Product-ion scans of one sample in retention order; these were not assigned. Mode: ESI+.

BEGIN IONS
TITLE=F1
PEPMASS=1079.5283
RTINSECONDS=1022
110.0905 10
384.2023 6
397.2078 19
428.2496 27
429.2575 9
454.2680 69
455.2722 14
456.2656 7
482.2661 28
483.2777 8
488.2571 8
493.2777 11
539.2768 9
557.2731 7
583.2471 9
869.4873 6
1015.5383 8
1079.5208 100
END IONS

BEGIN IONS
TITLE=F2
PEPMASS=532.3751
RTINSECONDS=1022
118.0689 5
286.1630 4
347.1728 5
366.2365 4
380.3199 5
382.3036 4
394.3129 6
396.3255 49
397.3214 22
398.3328 4
433.3226 9
434.3250 4
489.2523 4
497.4025 4
513.3101 5
530.1483 6
530.3060 9
532.3752 100
END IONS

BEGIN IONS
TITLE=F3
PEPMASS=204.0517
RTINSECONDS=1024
92.0451 10
110.9891 11
120.0424 100
121.0471 11
END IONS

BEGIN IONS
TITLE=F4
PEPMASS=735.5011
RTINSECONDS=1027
130.0352 3
344.1378 3
351.2065 4
352.1350 9
359.1995 4
365.2074 11
369.2046 3
393.2295 6
409.2092 3
414.2025 4
419.2359 5
423.1945 3
441.2143 4
493.3627 11
575.3577 3
594.4067 4
733.4766 4
735.4954 100
END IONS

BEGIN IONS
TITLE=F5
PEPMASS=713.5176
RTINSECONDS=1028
100.0336 15
265.1223 13
270.2359 15
318.0849 14
339.0802 13
345.2343 18
347.2361 69
353.2708 40
354.2664 13
361.2471 100
362.2438 14
443.2482 13
553.3917 85
554.3986 31
555.3805 15
569.3875 41
711.2686 22
713.5173 81
END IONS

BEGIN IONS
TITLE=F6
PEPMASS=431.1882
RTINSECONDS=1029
91.0515 85
105.0743 84
115.0464 48
119.0305 53
129.0660 49
145.1039 61
147.1082 52
175.1403 53
184.1171 55
207.0649 53
258.0732 51
269.0705 51
279.0898 61
412.2166 77
413.2006 86
416.2003 73
429.2633 100
429.3478 71
END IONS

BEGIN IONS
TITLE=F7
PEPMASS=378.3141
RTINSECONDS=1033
98.0926 14
99.0938 1
107.0911 1
126.1305 1
131.0807 1
147.0899 1
157.0979 1
376.2896 3
378.3130 100
END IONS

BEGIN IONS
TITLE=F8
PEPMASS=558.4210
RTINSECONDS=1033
117.0872 100
258.0923 17
291.2150 30
299.1975 11
312.1693 14
349.2577 25
350.2157 10
367.2918 11
368.3567 14
409.1730 11
508.2035 12
524.2928 11
525.3147 14
539.2197 12
541.3855 62
542.3955 24
543.3998 23
556.3507 18
END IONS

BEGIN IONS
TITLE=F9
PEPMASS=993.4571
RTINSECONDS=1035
110.0963 14
111.0965 9
156.0095 8
258.0755 9
327.1364 18
358.1735 61
359.1756 18
371.1757 7
384.1912 100
385.1924 38
386.1903 10
423.1966 9
721.4151 8
783.4052 9
929.4533 30
930.4587 52
931.4602 19
993.4496 82
END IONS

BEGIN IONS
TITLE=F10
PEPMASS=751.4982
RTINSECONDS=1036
103.0480 2
265.1259 4
301.2133 3
305.0275 2
336.1910 3
337.2002 3
354.1532 2
365.2122 14
381.0916 2
385.2336 2
409.2566 3
425.2168 3
506.2908 2
509.3587 3
565.3315 2
566.3320 3
733.4558 3
751.4910 100
END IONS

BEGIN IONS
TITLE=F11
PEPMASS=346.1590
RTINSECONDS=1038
328.1523 100
329.1521 36
END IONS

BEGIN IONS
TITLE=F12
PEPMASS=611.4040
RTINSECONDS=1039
95.0804 4
131.0761 4
147.0863 3
260.1163 3
295.0963 3
299.1592 4
309.1956 3
336.2021 4
341.0860 3
349.0783 9
350.0726 4
352.1259 11
479.3620 49
480.3606 13
481.3539 4
608.2279 3
609.3627 5
611.4039 100
END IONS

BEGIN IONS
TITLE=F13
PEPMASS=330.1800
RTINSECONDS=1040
109.0876 29
115.0635 38
116.0862 18
117.0626 34
122.0793 16
126.1155 17
127.0405 17
137.0684 50
138.0689 27
144.0670 21
169.0713 17
266.1469 70
267.1519 23
312.2116 24
313.0662 21
313.2108 21
314.2130 21
328.0900 100
END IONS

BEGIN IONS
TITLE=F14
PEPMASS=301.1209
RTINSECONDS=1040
94.0390 22
103.0508 32
105.0329 26
106.0658 36
107.0700 58
109.0188 25
111.0784 26
123.0421 25
255.0964 21
269.2761 25
272.2028 22
282.2474 21
284.2007 47
285.1898 22
289.0793 31
299.0489 23
299.1823 46
301.1201 100
END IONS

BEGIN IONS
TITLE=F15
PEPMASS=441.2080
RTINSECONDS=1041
109.0957 1
112.0425 2
122.0563 1
140.0291 2
267.1823 1
323.1496 12
324.1436 3
341.1550 17
342.1509 4
369.2707 1
379.2781 2
380.3238 1
382.3428 2
405.2482 1
413.1701 1
423.2540 1
439.1526 2
441.2069 100
END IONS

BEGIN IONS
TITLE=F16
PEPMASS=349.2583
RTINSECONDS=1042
115.0695 31
131.0120 35
147.0977 39
255.0767 52
266.0983 33
268.9918 32
270.1538 38
290.1953 55
291.0660 100
294.1007 65
307.1287 32
313.1783 57
317.1299 61
318.0512 43
320.1222 45
329.1337 36
330.1077 53
347.2429 33
END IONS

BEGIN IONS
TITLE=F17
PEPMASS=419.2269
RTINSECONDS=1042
97.0230 30
101.0593 61
107.0878 39
119.0808 29
133.0631 28
258.0849 29
299.1116 27
302.1029 100
303.1300 26
303.2403 27
305.1107 32
314.1170 26
368.3117 35
373.1235 27
374.1756 26
376.2022 26
401.2426 44
417.3297 31
END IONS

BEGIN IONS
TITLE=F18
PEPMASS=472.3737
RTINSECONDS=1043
100.0772 3
105.0626 3
110.0629 4
111.0484 4
141.0676 3
265.1309 3
278.1863 2
298.1342 3
299.2224 3
381.3132 3
416.2463 4
454.3708 4
455.3354 5
456.3429 3
457.3381 3
470.2341 3
470.3983 3
472.3698 100
END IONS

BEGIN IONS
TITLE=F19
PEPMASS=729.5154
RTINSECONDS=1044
100.0364 15
102.0902 24
270.2420 10
345.0925 5
361.2418 100
362.2442 22
369.2719 20
370.2746 9
401.2348 10
441.2076 4
443.2471 5
569.3870 92
570.3989 35
571.3903 6
578.4291 7
729.5085 69
END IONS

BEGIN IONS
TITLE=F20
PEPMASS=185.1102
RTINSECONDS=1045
94.0487 20
103.0523 100
104.0553 99
105.0405 26
107.0725 14
114.0326 17
114.9765 10
115.0558 92
116.0433 38
117.0570 55
121.1037 17
126.0361 18
132.0756 21
142.0656 14
144.0768 24
156.0726 20
158.0824 28
185.1089 11
END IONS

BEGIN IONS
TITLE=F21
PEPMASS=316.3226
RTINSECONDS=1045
91.0508 2
98.0924 1
103.0584 1
105.0666 1
106.0874 9
111.0661 1
128.0556 1
158.0751 2
254.1065 1
272.0713 1
272.1711 2
274.0909 4
284.1068 1
298.0826 2
300.0388 1
300.1363 2
314.1954 2
316.3196 100
END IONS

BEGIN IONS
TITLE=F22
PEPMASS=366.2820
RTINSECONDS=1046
97.0631 20
107.0547 25
112.0360 35
115.0727 53
116.0784 14
117.0856 26
140.0351 53
157.1332 18
267.0986 14
278.0660 15
316.1405 16
323.1761 15
331.2150 15
346.1205 21
347.1564 18
349.2609 100
350.2635 38
364.1784 24
END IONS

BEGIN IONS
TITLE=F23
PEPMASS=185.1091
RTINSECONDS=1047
90.0368 19
91.0498 20
102.0403 88
103.0537 100
104.0513 65
106.0686 12
112.0228 24
115.0516 100
116.0603 37
116.9656 7
117.0663 87
118.0580 25
121.0564 16
126.0348 40
142.0625 13
144.0809 36
146.0817 8
185.1107 21
END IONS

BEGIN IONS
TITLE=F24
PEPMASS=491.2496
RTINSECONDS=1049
157.0805 45
257.0934 42
262.2096 40
294.8713 43
299.1416 46
307.1754 48
322.0658 43
338.0999 44
342.1440 51
346.1753 51
347.1585 53
357.1953 40
366.1448 64
403.1873 45
421.2201 48
475.3122 44
489.1989 59
489.3550 100
END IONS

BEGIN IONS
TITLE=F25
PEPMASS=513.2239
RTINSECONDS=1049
127.0376 5
280.1216 6
298.1688 4
299.0983 4
309.1329 7
326.1393 5
327.1507 7
340.1637 5
341.1880 6
381.2133 4
384.1122 4
409.1948 6
494.3546 5
495.3135 5
497.2788 7
511.2059 8
511.3380 23
513.2269 100
END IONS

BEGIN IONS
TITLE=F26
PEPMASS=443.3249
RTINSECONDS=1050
95.0814 1
98.0914 1
105.0716 1
118.0710 1
120.0811 1
147.0908 11
148.0960 1
279.2300 1
328.2235 1
377.1480 1
382.3581 1
409.2600 1
426.1644 1
427.2275 1
440.9734 1
441.2318 1
443.3253 100
END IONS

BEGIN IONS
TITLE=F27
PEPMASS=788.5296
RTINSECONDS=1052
95.0435 18
318.3077 13
335.2419 12
363.1860 10
387.2236 12
402.1698 11
423.2122 11
424.2340 10
431.1732 15
456.2764 13
457.2564 10
475.3435 10
478.3766 12
496.2621 13
510.1949 10
541.2856 10
688.3181 13
788.5194 100
END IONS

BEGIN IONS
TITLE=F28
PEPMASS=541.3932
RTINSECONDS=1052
98.0910 48
275.1166 69
292.0551 56
323.1371 34
327.1983 49
331.2280 36
350.1436 33
367.1655 41
376.1350 45
392.1552 38
407.2257 84
426.3119 32
427.1203 32
505.1879 33
505.3192 34
525.3973 69
538.2473 34
539.2421 100
END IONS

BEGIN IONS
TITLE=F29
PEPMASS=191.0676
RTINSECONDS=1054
89.0319 33
91.0505 67
101.0332 24
102.0309 51
104.0391 9
105.0736 14
106.0807 18
116.0429 100
117.0567 21
119.0442 25
120.0410 10
121.0554 13
130.0348 31
141.0553 13
143.0635 19
147.0972 14
164.1448 11
END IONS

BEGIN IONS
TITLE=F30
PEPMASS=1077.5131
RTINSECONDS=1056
110.0888 8
328.1536 10
397.2100 9
421.2730 6
422.2144 8
428.2457 32
429.2525 8
440.2773 7
454.2697 67
455.2773 21
488.2446 6
493.2950 7
539.2673 14
601.2463 7
805.4709 7
849.4387 6
1013.5046 12
1077.5074 100
END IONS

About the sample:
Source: Bacteria (unidentified marine isolate)
Acquired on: micrOTOF-Q II
Extract: ethyl acetate
Method: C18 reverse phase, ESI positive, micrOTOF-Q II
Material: bacterial culture extract
Insecticidal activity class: C
Medium: A1 liquid medium
Data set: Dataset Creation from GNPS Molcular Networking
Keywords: Marine, Bacteria
